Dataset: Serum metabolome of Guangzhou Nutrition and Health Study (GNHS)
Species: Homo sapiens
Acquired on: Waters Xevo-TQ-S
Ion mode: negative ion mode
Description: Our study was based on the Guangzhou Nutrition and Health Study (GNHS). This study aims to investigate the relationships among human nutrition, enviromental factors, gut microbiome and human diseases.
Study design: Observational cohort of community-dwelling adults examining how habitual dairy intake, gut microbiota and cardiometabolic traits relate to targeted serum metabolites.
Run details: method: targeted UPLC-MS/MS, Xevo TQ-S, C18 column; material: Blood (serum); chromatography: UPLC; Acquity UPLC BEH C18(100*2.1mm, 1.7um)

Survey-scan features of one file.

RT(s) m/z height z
70 211.000 3.0e6 -
70 209.000 8.3e6 -
70 330.000 3.6e3 -
71 179.900 3.0e4 -
77 209.000 6.1e5 -
77 211.000 1.8e5 -
79 179.900 7.2e4 -
83 179.900 5.2e4 -
91 299.000 6.3e3 -
92 251.000 4.7e4 -
93 211.000 6.4e3 -
94 179.900 5.1e4 -
95 299.000 4.0e4 -
95 209.000 2.3e4 -
101 299.000 2.4e4 -
101 209.000 2.6e4 -
102 209.000 2.7e4 -
105 330.000 3.7e3 -
107 209.000 2.4e4 -
110 330.000 1.0e5 -
